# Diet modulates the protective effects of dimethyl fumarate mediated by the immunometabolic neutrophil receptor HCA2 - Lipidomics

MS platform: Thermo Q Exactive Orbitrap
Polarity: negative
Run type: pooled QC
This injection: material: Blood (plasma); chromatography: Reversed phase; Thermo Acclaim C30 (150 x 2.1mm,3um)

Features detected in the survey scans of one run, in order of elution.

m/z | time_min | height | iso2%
1184.5480 | 12.33 | 1.4e5 | -
1154.5775 | 12.33 | 1.2e5 | -
1090.4813 | 12.33 | 1.1e5 | -
1616.8647 | 12.38 | 7.7e5 | 45
822.6039 | 12.38 | 6.7e5 | -
886.5214 | 12.38 | 6.6e5 | -
908.6025 | 12.38 | 6.0e5 | 17
780.5938 | 12.38 | 5.3e5 | -
954.5093 | 12.38 | 4.2e5 | -
1018.6015 | 12.38 | 4.2e5 | -
2281.4956 | 12.38 | 4.1e5 | -
343.9955 | 12.38 | 3.9e5 | -
982.6930 | 12.38 | 3.5e5 | -
764.5272 | 12.38 | 3.1e5 | -
1583.3740 | 12.38 | 2.9e5 | -
1522.9000 | 12.38 | 2.7e5 | -
1684.8541 | 12.38 | 1.9e5 | -
835.5252 | 12.38 | 1.6e5 | -
1915.1824 | 12.38 | 1.5e5 | -
1588.1686 | 12.38 | 1.3e5 | 56
870.5508 | 12.38 | 1.2e5 | -
311.1692 | 12.38 | 9.6e4 | -
339.2005 | 12.38 | 8.4e4 | -
1929.1672 | 12.38 | 7.9e4 | -
1751.2241 | 12.38 | 7.6e4 | -
1514.8837 | 12.43 | 5.4e5 | -
1549.3810 | 12.43 | 5.2e5 | -
1656.2239 | 12.43 | 4.7e5 | 40
1168.7505 | 12.43 | 4.6e5 | -
293.1761 | 12.43 | 4.1e5 | -
1562.1523 | 12.43 | 3.9e5 | 54
1921.6890 | 12.43 | 3.6e5 | -
2360.4761 | 12.43 | 3.3e5 | 101
1887.1971 | 12.43 | 3.2e5 | -
780.5569 | 12.43 | 3.0e5 | -
870.6690 | 12.43 | 2.8e5 | -
1694.2358 | 12.43 | 2.8e5 | 63
1482.0893 | 12.43 | 2.3e5 | -
1955.1896 | 12.43 | 2.3e5 | -
1955.6846 | 12.43 | 2.3e5 | -
873.5990 | 12.43 | 2.2e5 | -
1724.2114 | 12.43 | 2.2e5 | 64
1630.1373 | 12.43 | 2.0e5 | -
1762.2226 | 12.43 | 1.9e5 | 65
1609.5511 | 12.43 | 1.8e5 | -
1603.0430 | 12.43 | 1.7e5 | -
1617.3688 | 12.43 | 1.7e5 | -
1699.1285 | 12.43 | 1.7e5 | -
1653.2261 | 12.43 | 1.6e5 | -
1237.7399 | 12.43 | 1.6e5 | -
2428.4599 | 12.43 | 1.5e5 | -
1271.2353 | 12.43 | 1.5e5 | -
1562.8958 | 12.43 | 1.4e5 | -
370.2246 | 12.43 | 1.4e5 | -
1792.1965 | 12.43 | 1.3e5 | -
1830.2094 | 12.43 | 1.3e5 | -
1720.2113 | 12.43 | 1.2e5 | -
896.6410 | 12.43 | 1.1e5 | -
1271.7356 | 12.43 | 1.1e5 | -
877.5837 | 12.43 | 9.8e4 | -
1889.1877 | 12.43 | 9.8e4 | -
315.0420 | 12.43 | 9.7e4 | -
1899.1932 | 12.43 | 8.9e4 | -
1570.5523 | 12.43 | 8.9e4 | -
1984.1610 | 12.43 | 7.3e4 | -
1736.2039 | 12.49 | 5.8e5 | 67
1464.8974 | 12.49 | 5.3e5 | -
1804.1927 | 12.49 | 4.1e5 | 70
846.5803 | 12.49 | 3.4e5 | 57
1872.1767 | 12.49 | 2.8e5 | 60
938.6130 | 12.49 | 2.4e5 | -
914.5663 | 12.49 | 1.9e5 | -
1305.2259 | 12.49 | 1.2e5 | -
378.1540 | 12.49 | 1.1e5 | -
1860.1797 | 12.49 | 9.5e4 | 85
941.5895 | 12.49 | 9.2e4 | -
915.6036 | 12.55 | 4.3e5 | -
1196.5485 | 12.55 | 3.9e5 | -
810.6048 | 12.55 | 2.9e5 | -
702.5467 | 12.55 | 2.7e5 | -
1130.5684 | 12.55 | 1.4e5 | -
982.5545 | 12.55 | 1.4e5 | -
1050.5429 | 12.55 | 1.3e5 | -
1709.2424 | 12.55 | 1.3e5 | -
1942.1710 | 12.55 | 1.2e5 | -
1075.5889 | 12.55 | 7.6e4 | -
965.6211 | 12.60 | 4.8e5 | -
892.6452 | 12.60 | 3.6e5 | -
1590.8487 | 12.66 | 6.6e5 | -
906.6249 | 12.66 | 4.5e5 | -
1277.8112 | 12.66 | 4.1e5 | -
2267.4794 | 12.66 | 2.9e5 | 53
714.5106 | 12.66 | 2.4e5 | -
1496.8844 | 12.66 | 1.7e5 | -
879.6055 | 12.66 | 1.5e5 | -
2335.4692 | 12.66 | 1.4e5 | -
1007.6001 | 12.66 | 1.3e5 | -
1618.1928 | 12.66 | 1.3e5 | -
1848.1868 | 12.66 | 9.4e4 | -
743.6076 | 12.70 | 8.1e5 | -
